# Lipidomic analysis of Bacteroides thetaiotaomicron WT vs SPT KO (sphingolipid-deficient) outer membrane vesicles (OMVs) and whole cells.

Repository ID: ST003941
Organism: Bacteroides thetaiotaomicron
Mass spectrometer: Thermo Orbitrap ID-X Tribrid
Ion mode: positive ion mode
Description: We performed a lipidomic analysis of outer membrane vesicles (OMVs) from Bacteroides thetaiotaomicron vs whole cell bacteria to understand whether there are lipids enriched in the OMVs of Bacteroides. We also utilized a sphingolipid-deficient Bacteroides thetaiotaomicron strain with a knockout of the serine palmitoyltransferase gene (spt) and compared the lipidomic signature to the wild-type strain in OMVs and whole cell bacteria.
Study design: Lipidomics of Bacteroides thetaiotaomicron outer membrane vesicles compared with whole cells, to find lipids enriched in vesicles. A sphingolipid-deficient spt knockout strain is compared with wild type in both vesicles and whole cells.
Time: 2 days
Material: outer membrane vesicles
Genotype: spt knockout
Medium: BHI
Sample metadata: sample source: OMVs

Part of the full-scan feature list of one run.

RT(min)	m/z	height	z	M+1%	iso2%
7.98	708.529	8.9e4	1	39	-
7.98	902.357	8.8e4	1	65	-
7.98	1337.890	8.8e4	1	61	40
7.98	756.912	7.8e4	-	-	-
7.98	1061.150	7.6e4	2	111	-
7.98	928.356	5.9e4	1	59	-
7.98	722.416	5.9e4	-	-	-
7.98	1397.377	5.9e4	-	-	-
7.98	764.404	5.6e4	2	73	-
7.98	535.273	5.1e4	-	-	-
7.98	1095.144	5.1e4	2	109	-
7.99	691.431	2.3e5	2	58	-
7.99	832.396	2.0e5	1	31	-
7.99	1321.926	1.9e5	1	69	33
7.99	680.440	1.9e5	2	66	-
7.99	1365.890	1.6e5	1	79	37
7.99	762.427	1.5e5	1	28	-
7.99	792.381	1.4e5	1	37	-
7.99	773.401	1.4e5	1	37	-
7.99	751.418	1.0e5	1	40	-
7.99	886.368	9.8e4	1	56	-
7.99	1005.175	8.1e4	2	101	-
7.99	936.355	7.2e4	1	48	-
7.99	386.691	5.8e4	-	-	-
7.99	942.372	5.5e4	-	-	-
7.99	835.371	5.1e4	-	-	-
7.99	688.925	4.9e4	-	-	-
7.99	892.385	7.1e4	1	57	-
7.99	759.419	6.3e4	2	73	-
8.00	675.958	7.1e4	-	-	-
8.00	809.518	5.5e4	-	-	-
8.00	549.488	5.4e4	-	-	-
8.01	1019.846	2.2e5	1	61	25
8.01	522.597	1.8e5	1	41	-
8.01	826.545	9.5e4	1	39	-
8.01	1446.986	7.4e4	1	58	-
8.01	704.934	6.5e4	2	75	-
8.01	567.439	5.4e4	-	-	-
8.01	285.242	2.1e5	1	19	-
8.01	939.726	1.6e5	1	75	21
8.01	271.227	1.6e5	-	-	-
8.01	607.577	1.0e5	1	48	-
8.01	683.940	6.7e4	2	88	-
8.01	782.938	6.6e4	2	78	-
8.01	757.461	6.0e4	2	114	-
8.01	742.971	5.7e4	2	98	-
8.01	771.946	5.2e4	-	-	-
8.02	823.431	1.3e5	1	50	-
8.02	664.967	1.2e5	2	88	-
8.02	1290.979	1.1e5	1	92	43
8.02	499.436	8.3e4	1	35	-
8.02	536.467	7.3e4	-	-	-
8.02	660.483	6.6e4	-	-	-
8.02	1319.960	6.0e4	1	94	-
8.02	676.459	5.3e4	-	-	-
8.02	1328.926	5.1e4	-	-	-
8.02	903.452	2.1e5	1	49	-
8.02	841.482	1.5e5	1	54	-
8.02	815.432	1.5e5	1	42	15
8.02	761.460	1.4e5	1	45	-
8.02	1299.040	7.4e4	1	81	-
8.02	917.468	7.3e4	1	43	-
8.02	877.402	7.1e4	-	-	-
8.02	679.959	5.9e4	-	-	-
8.02	754.464	5.7e4	-	-	-
8.02	700.452	5.0e4	2	59	-
8.02	299.258	4.9e4	-	-	-
8.03	809.415	1.8e5	1	44	15
8.03	965.422	1.0e5	1	50	-
8.03	829.448	8.5e4	1	40	-
8.03	851.403	7.9e4	1	37	-
8.03	764.435	7.0e4	1	49	-
8.03	1475.967	6.7e4	1	65	-
8.03	979.438	6.5e4	1	50	-
8.03	891.418	6.5e4	1	56	34
8.03	753.462	6.1e4	-	-	-
8.03	913.374	6.1e4	1	42	-
8.03	971.440	5.8e4	1	47	-
8.03	865.420	5.3e4	1	46	-
8.03	985.455	5.0e4	-	-	-
8.03	577.481	4.9e4	-	-	-
8.08	620.465	6.6e4	1	37	-
8.09	611.500	2.9e5	1	39	8
8.09	722.497	1.3e5	1	43	-
8.09	484.856	6.4e4	-	-	-
8.10	504.838	5.6e4	-	-	-
8.10	584.489	5.5e4	1	26	-
8.10	609.593	6.8e4	1	41	-
8.10	510.855	5.0e4	-	-	-
8.12	352.925	9.3e4	-	-	-
8.12	474.884	8.0e4	-	-	-
8.12	462.850	5.0e4	-	-	-
8.12	611.536	5.0e4	-	-	-
8.12	298.894	5.7e4	-	-	-
8.12	350.893	5.4e4	-	-	-
8.13	443.281	1.4e5	1	20	-
8.13	270.921	1.4e5	-	-	-
8.13	442.868	9.6e4	-	-	-
8.14	776.233	1.8e5	1	69	43
8.14	607.577	1.3e5	1	45	-
8.15	456.864	6.5e4	-	-	-
8.16	449.342	9.0e4	1	23	-
8.16	488.899	4.9e4	-	-	-
8.16	664.523	7.0e4	1	36	-
8.18	681.578	1.1e5	1	53	-
8.18	949.794	6.9e4	1	73	-
8.18	1018.001	6.0e4	1	92	-
8.18	547.460	5.9e4	1	55	-
8.18	282.279	5.8e4	-	-	-
8.19	676.491	2.9e5	1	38	10
8.19	547.433	6.5e4	-	-	-
8.19	942.372	5.7e4	-	-	-
8.20	838.413	2.0e5	1	40	-
8.20	625.515	1.5e5	1	42	-
8.20	874.385	1.1e5	1	60	-
8.20	592.425	7.3e4	-	-	-
8.20	916.373	6.5e4	1	78	-
8.20	793.434	5.2e4	-	-	-
8.20	950.370	5.1e4	-	-	-
8.20	812.415	5.1e4	-	-	-
8.21	832.396	2.6e5	1	38	14
8.21	576.460	1.8e5	1	41	-
8.21	806.397	1.2e5	1	40	-
8.21	776.443	1.2e5	1	42	-
8.21	765.434	1.1e5	2	60	-
8.21	787.416	1.0e5	1	47	-
8.21	900.384	9.8e4	1	41	-
8.21	914.399	9.1e4	1	61	-
8.21	739.441	8.7e4	2	79	-
8.21	906.401	7.5e4	-	-	-
8.21	695.460	5.7e4	-	-	-
8.21	760.397	5.1e4	-	-	-
8.21	647.497	4.9e4	-	-	-
8.21	393.699	4.9e4	-	-	-
8.21	712.442	1.8e5	2	68	-
8.21	846.412	1.8e5	1	39	-
8.21	694.456	1.6e5	2	77	-
8.21	705.447	1.5e5	2	110	-
8.21	1393.921	1.2e5	1	63	-
8.21	607.577	1.1e5	-	-	-
8.21	1026.198	7.1e4	2	114	-
8.21	1365.922	7.0e4	1	100	-
8.21	1051.690	7.0e4	-	-	-
8.21	1037.189	7.0e4	2	118	-
8.21	1045.673	6.6e4	-	-	-
8.21	773.937	6.1e4	-	-	-
8.21	777.936	5.7e4	-	-	-
8.21	834.519	4.9e4	-	-	-
8.22	784.441	2.4e5	1	43	-
8.22	1349.957	2.2e5	1	83	37
8.22	723.433	2.0e5	2	64	-
8.22	852.429	1.1e5	1	51	-
8.22	1371.941	9.8e4	1	118	-
8.22	1030.201	8.0e4	-	-	-
8.22	936.355	7.3e4	1	50	-
8.22	770.928	6.3e4	-	-	-
8.22	700.964	6.0e4	-	-	-
8.22	1082.173	5.6e4	2	82	-
8.22	804.922	5.0e4	-	-	-
8.23	828.560	3.4e5	1	56	16
8.23	811.534	2.6e5	1	54	18
8.23	689.973	2.2e5	2	55	-
8.23	718.950	1.2e5	2	90	-
8.23	1356.958	1.0e5	1	81	45
8.23	370.696	9.7e4	-	-	-
8.23	1032.706	9.1e4	2	90	-
8.23	1040.691	8.0e4	2	78	-
8.23	888.400	7.9e4	1	43	-
8.23	1021.714	7.9e4	2	122	-
8.23	1340.990	7.8e4	1	87	-
8.23	550.483	7.8e4	-	-	-
8.23	1378.940	7.3e4	1	91	-
8.23	1043.697	7.2e4	-	-	-
8.23	849.387	6.8e4	-	-	-
8.23	722.545	6.7e4	-	-	-
8.23	1384.956	6.6e4	1	79	-
8.23	1015.207	6.6e4	2	135	-
8.23	1048.180	6.4e4	2	121	-
8.23	927.390	6.3e4	-	-	-
8.23	1420.926	6.1e4	-	-	-
8.23	1036.707	5.9e4	-	-	-
8.23	1333.029	5.8e4	1	68	-
8.23	772.951	5.1e4	2	122	-
8.23	551.504	3.3e5	1	36	-
8.23	699.490	3.2e5	1	36	-
8.23	678.982	2.9e5	2	68	-
8.23	823.431	2.0e5	1	42	-
8.23	697.956	1.9e5	2	95	-
8.23	837.446	1.1e5	1	45	-
8.23	775.476	1.0e5	-	-	-
8.23	1327.072	9.1e4	1	98	-
8.23	849.480	8.8e4	1	41	-
8.23	767.477	7.6e4	-	-	-
8.23	1010.725	7.5e4	2	111	-
8.23	843.463	7.0e4	-	-	-
8.23	891.418	6.7e4	1	45	-
8.23	693.974	6.5e4	-	-	-
8.23	907.406	6.4e4	-	-	-
8.23	905.434	6.1e4	-	-	-
8.23	714.968	5.7e4	-	-	-
8.23	1347.992	5.2e4	1	125	-
8.24	829.448	1.5e5	1	44	-
8.24	833.516	9.9e4	-	-	-
8.25	865.419	7.6e4	1	47	-
8.25	778.450	6.0e4	1	70	-
8.25	1094.902	4.9e4	-	-	-
8.26	576.499	1.7e5	1	34	-
8.27	626.216	1.0e5	1	57	-
8.27	999.764	5.9e4	1	45	-
8.27	668.619	1.2e5	1	49	-
8.27	1093.899	8.1e4	-	-	-
8.28	638.608	4.9e4	1	44	-
8.29	299.258	3.4e5	1	15	-
8.29	551.408	3.1e5	1	35	-
8.29	271.227	2.8e5	1	15	-
8.29	513.451	1.5e5	1	34	-
8.29	520.436	1.3e5	1	31	-
8.29	285.242	6.0e4	-	-	-
8.30	625.515	3.4e5	1	38	6
8.30	649.513	9.0e4	1	49	-
8.32	580.494	5.8e4	1	42	-
8.32	651.567	4.9e4	1	37	-
8.33	716.230	5.1e4	1	60	41
8.34	492.441	1.7e5	1	34	-
8.34	475.415	1.0e5	1	31	-
8.34	513.370	6.4e4	1	42	-
8.34	419.352	5.4e4	-	-	-
8.34	569.381	4.9e4	-	-	-
8.35	478.839	6.5e4	-	-	-
8.36	547.400	5.3e4	-	-	-
8.37	450.873	9.8e4	-	-	-
8.38	572.826	5.2e4	-	-	-
8.39	535.520	7.1e4	-	-	-
8.40	606.441	1.7e5	1	37	-
8.40	674.428	8.5e4	1	33	-
8.40	612.458	6.0e4	1	39	-
8.40	590.476	2.9e5	1	33	10
8.40	639.531	1.6e5	1	34	-
8.40	860.610	7.1e4	-	-	-
8.40	736.399	5.0e4	-	-	-
8.44	796.441	5.5e4	1	47	-
8.44	712.489	1.2e5	-	-	-
8.44	581.573	9.1e4	1	39	-
8.46	820.413	1.5e5	1	40	-
8.46	930.389	7.1e4	1	70	-
8.46	956.388	6.8e4	1	45	-
8.47	846.412	2.6e5	1	39	-
8.47	776.475	2.6e5	1	43	10
8.47	852.429	2.3e5	1	37	13
8.47	798.457	2.3e5	1	43	-
8.47	860.427	1.8e5	1	35	-
8.47	708.471	1.7e5	2	85	-
8.47	888.400	1.5e5	1	57	-
8.47	726.458	1.5e5	2	71	-
8.47	801.432	1.3e5	1	35	-
8.47	790.459	1.1e5	-	-	-
8.47	866.445	1.1e5	1	45	-
8.47	914.399	9.5e4	1	55	-
8.47	902.416	9.0e4	1	46	-
8.47	950.371	8.2e4	1	57	-
8.47	400.707	7.6e4	-	-	-
8.47	863.402	7.2e4	-	-	-
8.47	1421.952	6.1e4	1	70	-
8.47	1047.222	6.0e4	2	100	-
8.47	1069.203	5.7e4	2	114	-
8.47	787.450	5.6e4	-	-	-
8.47	1137.692	5.5e4	-	-	-
8.47	774.413	5.5e4	-	-	-
8.47	784.943	5.1e4	-	-	-
8.48	737.448	1.6e5	2	88	-
8.48	719.463	1.3e5	2	92	-
8.48	779.450	1.2e5	1	30	-
8.48	1377.988	1.2e5	1	72	-
8.48	928.415	8.6e4	-	-	-
8.48	377.704	8.0e4	2	52	-
8.48	920.416	7.8e4	1	40	-
8.48	753.457	6.9e4	2	81	-
8.48	964.386	6.7e4	1	64	-
8.48	1393.953	5.5e4	1	105	-
8.48	659.288	5.3e4	1	49	-
8.48	1036.230	5.2e4	2	172	-
8.48	752.604	8.1e4	-	-	-
8.49	561.449	8.8e4	1	53	-
8.50	663.529	1.1e5	1	43	-
8.50	609.520	5.6e4	-	-	-
8.52	535.355	6.8e4	1	38	-
8.52	967.758	2.5e5	1	70	24
8.52	842.576	7.3e4	1	48	-
8.53	565.423	2.6e5	1	32	7
8.53	1075.910	2.6e5	1	72	31
8.53	299.258	2.2e5	1	21	-
8.53	285.243	2.0e5	1	24	-
8.53	707.489	1.5e5	1	48	-
8.53	775.476	7.8e4	-	-	-
8.53	565.520	5.2e4	-	-	-
8.54	691.524	1.6e5	1	50	16
8.54	686.568	1.6e5	1	50	10
8.54	505.366	5.2e4	1	50	-
8.55	527.467	1.7e5	1	44	-
8.55	651.531	7.6e4	1	47	-
8.55	1000.805	6.3e4	1	69	-
8.55	999.799	5.0e4	-	-	-
8.55	271.227	2.4e5	1	14	-
8.55	489.313	1.1e5	1	30	-
8.59	716.523	2.6e5	1	42	11
8.59	758.570	1.6e5	1	42	13
8.61	452.870	1.9e5	-	-	-
8.62	665.583	1.3e5	1	46	-
8.64	677.409	1.5e5	-	-	-
8.65	553.460	5.6e4	-	-	-
8.65	576.343	2.0e5	-	-	-
8.65	788.588	5.1e4	1	54	-
8.67	730.470	2.5e5	1	47	-
8.67	798.457	2.0e5	1	53	-
8.67	776.475	1.5e5	1	63	-
8.67	860.427	8.4e4	-	-	-
8.67	790.491	7.6e4	-	-	-
8.67	812.473	7.6e4	-	-	-
8.67	874.443	6.0e4	-	-	-
8.67	736.487	1.8e5	1	45	-
8.67	551.503	1.1e5	1	49	-
8.67	866.445	1.0e5	-	-	-
8.67	488.849	6.0e4	-	-	-
8.68	704.523	2.7e5	1	56	-
8.68	260.959	1.1e5	-	-	-
8.68	608.796	7.4e4	-	-	-
8.68	689.475	6.4e4	-	-	-
8.68	450.866	6.3e4	-	-	-
8.68	541.434	5.1e4	-	-	-
8.69	281.295	2.4e5	-	-	-
8.69	696.650	1.5e5	1	39	-
8.69	504.838	1.5e5	-	-	-
8.69	312.910	1.2e5	-	-	-
8.69	568.578	1.1e5	-	-	-
8.69	621.488	1.1e5	-	-	-
8.69	991.842	1.0e5	-	-	-
8.69	570.386	8.8e4	-	-	-
8.69	350.902	6.7e4	-	-	-
8.69	526.431	6.7e4	-	-	-
8.69	412.863	6.5e4	-	-	-
8.69	552.843	6.4e4	-	-	-
8.69	302.305	6.3e4	-	-	-
8.69	955.843	6.3e4	-	-	-
8.69	610.624	6.1e4	-	-	-
8.69	860.610	6.0e4	-	-	-
8.69	836.544	5.1e4	-	-	-
8.69	535.348	4.9e4	-	-	-
8.69	492.855	4.8e4	-	-	-
8.69	214.918	1.8e5	-	-	-
8.69	672.454	1.0e5	1	62	-
8.69	275.164	7.6e4	-	-	-
8.69	571.389	5.9e4	-	-	-
8.69	522.839	5.9e4	-	-	-
8.69	508.881	5.7e4	-	-	-
8.69	532.810	5.7e4	-	-	-
8.69	248.966	5.4e4	-	-	-
8.69	476.865	5.2e4	-	-	-
8.70	348.881	7.4e4	-	-	-
8.70	582.594	7.1e4	-	-	-
8.70	278.233	6.3e4	-	-	-
8.70	636.641	6.2e4	-	-	-
8.70	464.823	5.9e4	-	-	-
8.70	417.870	5.8e4	-	-	-
8.71	582.509	2.1e5	1	32	-
8.71	234.950	8.8e4	-	-	-
8.71	572.825	6.3e4	-	-	-
8.71	485.857	5.2e4	-	-	-
8.71	1099.993	2.6e5	1	81	33
8.72	721.504	2.0e5	1	44	10
8.72	789.492	8.8e4	-	-	-
8.72	727.521	7.6e4	-	-	-
8.73	585.449	3.2e5	1	44	-
8.73	700.584	2.3e5	1	39	-
8.73	705.539	1.9e5	1	41	-
8.73	575.465	9.4e4	1	41	-
8.73	1194.818	7.3e4	1	88	-
8.73	665.547	7.2e4	1	45	-
8.73	678.411	6.0e4	-	-	-
8.73	525.479	6.0e4	-	-	-
8.74	529.462	1.6e5	1	39	-
8.75	615.460	1.3e5	1	48	-
8.76	327.289	5.0e4	-	-	-
8.76	734.570	4.9e4	-	-	-
8.76	850.252	1.7e5	1	86	65
8.76	604.530	1.5e5	1	60	-
8.77	549.536	1.3e5	1	44	-
8.77	625.435	5.4e4	-	-	-
8.78	579.439	3.2e5	1	35	-
8.78	541.483	1.7e5	1	40	-
8.78	1149.961	5.8e4	1	76	34
8.79	313.274	6.2e4	-	-	-
8.80	712.573	1.5e5	1	45	-
8.82	569.454	2.5e5	1	46	12
8.88	585.533	2.1e5	1	46	-
8.89	596.525	2.7e5	1	38	-
8.89	859.606	9.7e4	-	-	-
8.90	658.562	6.2e4	1	43	-
8.90	760.585	1.3e5	1	54	-
8.90	623.501	6.1e4	1	36	-
8.91	740.520	5.9e4	1	45	-
